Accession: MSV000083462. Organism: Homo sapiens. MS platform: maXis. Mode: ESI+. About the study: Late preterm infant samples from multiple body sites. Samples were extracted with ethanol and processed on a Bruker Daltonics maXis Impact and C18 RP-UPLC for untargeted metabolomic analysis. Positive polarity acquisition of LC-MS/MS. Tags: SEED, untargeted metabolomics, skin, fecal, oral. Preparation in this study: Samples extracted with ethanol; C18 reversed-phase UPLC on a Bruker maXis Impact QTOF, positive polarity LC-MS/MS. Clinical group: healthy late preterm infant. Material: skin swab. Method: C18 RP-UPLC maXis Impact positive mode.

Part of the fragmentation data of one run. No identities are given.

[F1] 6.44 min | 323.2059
strong (>30%): 137.0029
medium (5-30%): 155.0132 109.0079 215.0243 138.0052
weak (<5%): 211.0781 197.0165

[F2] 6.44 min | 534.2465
strong (>30%): 149.0625
medium (5-30%): 531.3788 150.0659 193.0913 105.0365 531.3365 532.3768
weak (<5%): 113.0601 143.1118 351.1496

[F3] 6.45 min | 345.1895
strong (>30%): 105.0355 163.0800
medium (5-30%): 289.1174 149.0576 164.0810
weak (<5%): 233.0607

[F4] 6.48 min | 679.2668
strong (>30%): 365.1461 337.1140
medium (5-30%): 366.1474 338.1177 677.3968
weak (<5%): 363.2196 365.2436 367.1671

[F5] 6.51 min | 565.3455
strong (>30%): 565.3505 563.3669
medium (5-30%): 562.3579 337.1078 227.1328 447.2848 371.2233 293.2166 321.2063
weak (<5%): 251.1264

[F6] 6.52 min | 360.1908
strong (>30%): 163.0793 105.0368
medium (5-30%): 358.2757 164.0824 106.0389 215.0270

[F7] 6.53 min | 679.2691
strong (>30%): 337.1131 365.1449
medium (5-30%): 338.1157 366.1479
weak (<5%): 339.1177 335.2258 367.1541

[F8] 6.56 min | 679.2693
strong (>30%): 337.1132 365.1449
medium (5-30%): 338.1166 366.1494
weak (<5%): 335.2280

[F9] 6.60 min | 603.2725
strong (>30%): 365.1457 261.1160
medium (5-30%): 366.1490 337.1112 262.1217 601.3467 601.3878 227.1338
weak (<5%): 335.2275 365.0766

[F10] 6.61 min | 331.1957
strong (>30%): 149.0635 105.0367
medium (5-30%): 150.0659 215.0305
weak (<5%): 163.0762 329.2077

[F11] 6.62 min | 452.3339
strong (>30%): 155.0740 449.2648 163.1364 145.1271
medium (5-30%): 157.0905 317.2036 217.1110 450.2651 156.0790 107.0735

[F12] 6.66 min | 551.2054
strong (>30%): 149.0635
medium (5-30%): 150.0671 105.0364 193.0912
weak (<5%): 548.3784 549.3660

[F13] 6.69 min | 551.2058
strong (>30%): 149.0635
medium (5-30%): 333.1049 193.0910 105.0370 150.0660 163.0800 548.3885
weak (<5%): 549.3884 549.3581 362.1358

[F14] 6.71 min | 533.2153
strong (>30%): 362.1373 503.1518 163.0798 105.0368 399.1222 521.1627 301.1171
medium (5-30%): 504.1564 215.0280 381.1126

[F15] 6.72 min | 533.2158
strong (>30%): 163.0799 503.1524 362.1378 105.0368 399.1221 301.1173 521.1639
medium (5-30%): 504.1552 215.0284 400.1259

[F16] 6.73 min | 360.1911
strong (>30%): 163.0798 105.0368
medium (5-30%): 215.0284 164.0833 197.0174 106.0402
weak (<5%): 179.0068

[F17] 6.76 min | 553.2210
strong (>30%): 553.2197 149.0639
medium (5-30%): 333.1054 431.1795 105.0365 150.0681
weak (<5%): 163.0784 106.0505 193.0905 432.1836

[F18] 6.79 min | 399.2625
strong (>30%): 163.0807 105.0372
medium (5-30%): 299.1788

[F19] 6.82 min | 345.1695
strong (>30%): 163.0796 105.0366
medium (5-30%): 164.0831 106.0400

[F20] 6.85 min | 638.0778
strong (>30%): 337.2144 365.1460 355.2244 133.0899
medium (5-30%): 338.2181 89.0619 144.0802 177.1170 247.2115 319.2020

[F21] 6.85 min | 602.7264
strong (>30%): 365.1474 133.0892
medium (5-30%): 247.2125 366.1501 121.0680 177.1172 89.0631 261.1169 291.2406 407.2128

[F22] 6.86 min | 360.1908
strong (>30%): 163.0799 105.0364
medium (5-30%): 164.0838 106.0403
weak (<5%): 215.0284 197.0186

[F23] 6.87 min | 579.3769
strong (>30%): 133.0895 89.0627 177.1172 247.2130 121.0683 451.2429 407.2147 577.3539
medium (5-30%): 366.1495 144.0815

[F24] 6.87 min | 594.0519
strong (>30%): 133.0891 177.1179 247.2127 89.0628 451.2416 121.0671 144.0813 407.2158
medium (5-30%): 495.2737 166.0956

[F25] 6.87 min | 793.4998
strong (>30%): 793.4955
medium (5-30%): 133.0893 291.2406 247.2133 790.4831 790.9975 177.1169 791.5129 144.0811
weak (<5%): 89.0630

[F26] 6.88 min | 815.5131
strong (>30%): 815.5100
medium (5-30%): 133.0896 813.0172 247.2119 813.5248 177.1168 812.5002 291.2392
weak (<5%): 166.0950 144.0808

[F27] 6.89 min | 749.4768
strong (>30%): 749.4705
medium (5-30%): 133.0898 746.4606 247.2135 746.9677 177.1180 291.2410
weak (<5%): 89.0632 144.0813 747.4769

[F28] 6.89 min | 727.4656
strong (>30%): 727.4564
medium (5-30%): 133.0899 247.2126 724.4465 724.9535 291.2400 177.1179
weak (<5%): 166.0951 89.0633 451.2448

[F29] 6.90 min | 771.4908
strong (>30%): 771.4836
medium (5-30%): 133.0899 768.9856 247.2139 768.4720 291.2408
weak (<5%): 177.1177 769.4916 144.0810 166.0954

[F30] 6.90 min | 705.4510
strong (>30%): 365.1471
medium (5-30%): 366.1506 705.4430
weak (<5%): 163.0798

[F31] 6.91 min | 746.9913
strong (>30%): 133.0900 247.2130 291.2401 177.1178 89.0630
medium (5-30%): 166.0952 144.0814 451.2448 407.2169 188.1093

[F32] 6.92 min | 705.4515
strong (>30%): 365.1493 705.4470
medium (5-30%): 366.1521
weak (<5%): 133.0909 702.4360 163.0814 247.2142

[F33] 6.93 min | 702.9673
strong (>30%): 365.1491
medium (5-30%): 133.0907 247.2140 291.2422 177.1179 366.1513 89.0632 144.0819 163.0819 407.2180

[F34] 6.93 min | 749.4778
strong (>30%): 749.4745
medium (5-30%): 133.0908 247.2144 746.4654
weak (<5%): 166.0962 177.1187 291.2421 746.9711 89.0639 144.0813

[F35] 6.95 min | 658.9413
strong (>30%): 133.0911 247.2153 365.1485 177.1187 291.2417 89.0640 144.0815 121.0694 451.2448
medium (5-30%): 166.0953

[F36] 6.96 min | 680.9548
strong (>30%): 365.1504 337.1178
medium (5-30%): 133.0912 366.1542 247.2150 177.1195 291.2425 89.0636 144.0819 495.2762

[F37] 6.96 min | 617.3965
strong (>30%): 617.3922
medium (5-30%): 614.3829 540.0266 133.0909 614.8846
weak (<5%): 247.2151 177.1185 291.2424 89.0636 121.0688

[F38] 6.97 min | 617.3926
strong (>30%): 617.3896
medium (5-30%): 540.0245 319.2353 614.3810 614.8831 133.0909
weak (<5%): 247.2146 478.0048 89.0639 177.1183

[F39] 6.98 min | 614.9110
strong (>30%): 319.2355
medium (5-30%): 320.2387 133.0906 247.2144 177.1181 291.2415 89.0635
weak (<5%): 451.2475 121.0693 144.0823

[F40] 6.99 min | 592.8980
strong (>30%): 133.0907 247.2136 177.1202 89.0637 291.2426 451.2454 121.0696 589.4102 297.2496
medium (5-30%): 144.0796

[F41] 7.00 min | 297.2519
strong (>30%): 169.1275 95.0893
medium (5-30%): 155.1480 81.0731 109.1046 135.1202 93.0726 170.1313 107.0888 153.1299

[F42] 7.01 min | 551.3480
strong (>30%): 551.3477
medium (5-30%): 549.3441 548.8420 548.3411 133.0910
weak (<5%): 121.0685 247.2134 177.1173 144.0798 89.0625

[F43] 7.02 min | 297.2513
strong (>30%): 183.1435 95.0894 169.1636 169.1276
medium (5-30%): 109.1054 251.2438 81.0734 184.1467 107.0881 135.1214

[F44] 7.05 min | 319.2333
strong (>30%): 319.2324
medium (5-30%): 149.0619 133.1021 81.0725 317.2081 105.0361
weak (<5%): 275.1596

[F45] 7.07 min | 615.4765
strong (>30%): 319.2332
medium (5-30%): 320.2373
weak (<5%): 321.2392 133.0892

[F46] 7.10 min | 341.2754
strong (>30%): 341.2746 105.0364 163.0794
medium (5-30%): 164.0813

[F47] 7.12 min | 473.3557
strong (>30%): 473.3578
weak (<5%): 427.3337 471.3073 471.2779 371.2166 133.0909 353.2114 149.0609 428.3324 89.0621

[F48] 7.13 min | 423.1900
strong (>30%): 423.1884
medium (5-30%): 301.1489 420.2912 371.2211 353.2097 421.2956 302.1529 421.2692
weak (<5%): 372.2213 105.0361

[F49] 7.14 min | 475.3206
strong (>30%): 473.3577 475.3190
medium (5-30%): 472.3098 472.8129
weak (<5%): 133.0920 427.3308 353.2123 473.2330

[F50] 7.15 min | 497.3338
strong (>30%): 497.3344
medium (5-30%): 494.3226 494.8265 133.0905 495.3295
weak (<5%): 241.2208 144.0805 251.0881 472.3102 89.0631

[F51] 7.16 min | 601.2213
strong (>30%): 601.2202
medium (5-30%): 381.1049 233.0847 479.1791
weak (<5%): 382.1076 480.1823 133.0895 365.1458 234.0864 599.3712

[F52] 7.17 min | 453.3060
strong (>30%): 453.3048
medium (5-30%): 450.2940 450.7976 451.3010 89.0619 251.0854
weak (<5%): 177.1185 428.2847 428.7914 85.1042

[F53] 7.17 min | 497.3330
strong (>30%): 497.3331
medium (5-30%): 494.3243 495.3267 494.8246 133.0898
weak (<5%): 89.0627 495.8261 177.1158 251.0868 144.0806

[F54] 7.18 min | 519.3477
strong (>30%): 519.3461 517.3851
medium (5-30%): 516.3391 516.8423
weak (<5%): 133.0891 89.0623 333.1956 166.0955 517.8444

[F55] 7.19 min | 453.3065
strong (>30%): 453.3051 450.2975
medium (5-30%): 450.7963 89.0622 451.2978 133.0889
weak (<5%): 177.1219 251.0857 428.2865 371.2276

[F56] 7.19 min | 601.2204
strong (>30%): 601.2199
medium (5-30%): 381.1044 233.0844 479.1815
weak (<5%): 382.1065 480.1861 234.0870 365.1466 261.1140 133.0885

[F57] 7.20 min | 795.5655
strong (>30%): 795.5651
weak (<5%): 793.5471 133.0893

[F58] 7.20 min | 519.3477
strong (>30%): 519.3456 517.3840
medium (5-30%): 516.3395 516.8384
weak (<5%): 89.0644 133.0866 144.0803 517.8425 177.1128

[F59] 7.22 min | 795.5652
strong (>30%): 795.5655
weak (<5%): 793.5550 133.0904

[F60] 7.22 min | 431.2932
strong (>30%): 429.3295 431.2919
medium (5-30%): 428.2827 428.7837 251.0876 133.0885
weak (<5%): 277.1033 406.2706 233.0766 107.0885

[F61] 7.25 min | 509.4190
strong (>30%): 507.3430
medium (5-30%): 133.0896 89.0626 177.1161 85.1035
weak (<5%): 333.2013 111.1216 283.1839 327.2069 134.0894

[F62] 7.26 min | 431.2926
strong (>30%): 429.3293 431.2932 428.7864 428.2841
medium (5-30%): 429.2947 89.0637 133.0892 406.7659 233.0788 406.2715

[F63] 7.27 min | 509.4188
strong (>30%): 507.3431 133.0901 89.0627 177.1179
medium (5-30%): 333.1970 85.1042 327.2169 134.0934 283.1837 289.1733

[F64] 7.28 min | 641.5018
strong (>30%): 133.0894 177.1160 89.0627
medium (5-30%): 639.4250 85.1046 221.1457 134.0930 117.0950 638.4308 315.2986

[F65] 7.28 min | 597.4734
strong (>30%): 133.0893 89.0624 177.1177
medium (5-30%): 381.1033 595.3934 479.1795 134.0922 311.2671 85.1051 233.0826

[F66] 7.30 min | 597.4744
strong (>30%): 133.0897 89.0621 177.1169
medium (5-30%): 595.3926 381.1057 311.2621 85.1048 134.0924 479.1791 233.0860

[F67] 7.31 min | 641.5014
strong (>30%): 133.0895 177.1165 89.0631
medium (5-30%): 639.4157 85.1043 183.2172 117.0963 221.1451 638.4301 638.4020

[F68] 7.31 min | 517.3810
strong (>30%): 517.3856
weak (<5%): 515.3742 133.0880 515.3370 177.1142 144.0805 89.0606 289.1701 274.1848 333.1927

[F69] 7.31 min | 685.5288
strong (>30%): 133.0903 89.0621 177.1172
medium (5-30%): 355.2926 683.4518 134.0934 183.2164 221.1433 87.0470 85.1032

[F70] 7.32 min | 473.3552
strong (>30%): 473.3578
weak (<5%): 133.0891 177.1174 89.0637 471.3310 277.0993 450.3057 318.2161 85.1018 161.0682

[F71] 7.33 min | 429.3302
strong (>30%): 429.3310
weak (<5%): 406.2664 251.0876 277.1045 133.0866 233.0758 89.0604 207.0583 365.1550 274.1935

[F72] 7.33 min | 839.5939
strong (>30%): 839.5928
weak (<5%): 133.0892 836.6469

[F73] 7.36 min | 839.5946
strong (>30%): 839.5937

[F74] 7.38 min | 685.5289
strong (>30%): 133.0896 177.1176 89.0633
medium (5-30%): 183.2158 117.0950 221.1427 355.2902 85.1045 175.1007 134.0928

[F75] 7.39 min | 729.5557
strong (>30%): 133.0896 177.1169 89.0626
medium (5-30%): 183.2164 726.4944 663.4897 221.1460 113.1373 117.0937 315.3010

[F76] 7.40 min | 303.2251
strong (>30%): 89.0263 145.0888
medium (5-30%): 71.0168 251.0459 90.0295

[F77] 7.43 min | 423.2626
strong (>30%): 180.9945 152.9989 162.9835
medium (5-30%): 199.0055 134.9878
weak (<5%): 181.9976 237.0578

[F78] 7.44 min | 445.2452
strong (>30%): 443.3469
medium (5-30%): 445.2455 389.1813
weak (<5%): 315.1056 179.0729 259.0412 333.1171

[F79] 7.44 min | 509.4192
strong (>30%): 133.0903 296.1994 89.0628 177.1162
medium (5-30%): 296.6982 507.3232 327.2121 441.1725 85.1041 134.0934

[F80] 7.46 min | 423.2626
strong (>30%): 180.9945 152.9987 162.9837
medium (5-30%): 199.0052 134.9877
weak (<5%): 181.9982 237.0587

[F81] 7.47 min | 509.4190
strong (>30%): 133.0896 89.0629 177.1174 296.1999
medium (5-30%): 85.1043 507.3212 327.2112 71.0889 274.1850 195.1242

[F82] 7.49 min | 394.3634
strong (>30%): 195.1268 133.0892 89.0638
medium (5-30%): 151.1025 85.1043 177.1159 145.1084 71.0901 107.0753 230.1658

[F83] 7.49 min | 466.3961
strong (>30%): 133.0902 89.0630 177.1160 180.9928
medium (5-30%): 283.1801 85.1051 71.0897 464.3223 239.1559 162.9844

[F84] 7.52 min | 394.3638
strong (>30%): 133.0877 89.0627 195.1283 177.1149
medium (5-30%): 196.1288 151.0976 85.1037 377.3355 251.0512 107.0828

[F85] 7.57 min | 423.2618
strong (>30%): 180.9943 152.9987 162.9832
medium (5-30%): 199.0055 134.9876
weak (<5%): 89.0619 133.0886 181.9972 237.0579

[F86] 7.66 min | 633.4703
strong (>30%): 633.4686
weak (<5%): 630.2520 631.4431 337.1109 631.2576 262.1181 410.1378 591.3903 261.1151

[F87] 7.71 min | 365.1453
strong (>30%): 365.1447
medium (5-30%): 189.0129 243.1078

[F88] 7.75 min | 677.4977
strong (>30%): 677.4977
medium (5-30%): 365.1447 337.1129 366.1478
weak (<5%): 338.1152 675.4810 355.2928 361.2750

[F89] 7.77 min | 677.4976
strong (>30%): 677.4974 365.1446
medium (5-30%): 337.1134 366.1496
weak (<5%): 338.1147 675.4363 675.4744 361.2795

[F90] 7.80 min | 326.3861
strong (>30%): 326.3862
medium (5-30%): 186.2251
weak (<5%): 187.2255 95.0907 269.1389

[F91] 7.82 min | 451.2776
strong (>30%): 451.2761
medium (5-30%): 205.1620 233.1599 395.2169 229.1653
weak (<5%): 383.3387 125.0995 133.0918 449.3081 448.2923

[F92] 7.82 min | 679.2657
strong (>30%): 365.1448 677.4965 337.1118
medium (5-30%): 366.1468 338.1148
weak (<5%): 367.1497

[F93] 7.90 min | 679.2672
strong (>30%): 365.1440 677.4957 337.1125
medium (5-30%): 366.1473 338.1151
weak (<5%): 367.1458 677.3823

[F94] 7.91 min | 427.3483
strong (>30%): 427.3508
medium (5-30%): 381.3214 225.0830 151.0815
weak (<5%): 145.1045 179.0687

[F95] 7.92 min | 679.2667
strong (>30%): 365.1428 337.1115 677.4955
medium (5-30%): 366.1465 338.1155
weak (<5%): 367.1513

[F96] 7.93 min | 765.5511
strong (>30%): 765.5496
medium (5-30%): 449.3143 451.2747 450.3137 452.2834
weak (<5%): 337.1103 763.5255 762.4880

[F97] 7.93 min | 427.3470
strong (>30%): 427.3460 381.3211
medium (5-30%): 382.3426 259.2093
weak (<5%): 273.2227 179.0760 159.1183

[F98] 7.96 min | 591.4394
strong (>30%): 411.3709 589.4426 412.3753
medium (5-30%): 413.3792 591.4463
weak (<5%): 429.3795 393.3623

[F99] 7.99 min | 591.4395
strong (>30%): 589.4416 411.3711
medium (5-30%): 412.3750 591.4462
weak (<5%): 317.1798

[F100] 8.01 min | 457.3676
strong (>30%): 455.3627 421.3571
medium (5-30%): 439.3647 437.3538 422.3612 175.1508 135.1186
weak (<5%): 438.3556 187.1564 265.2002
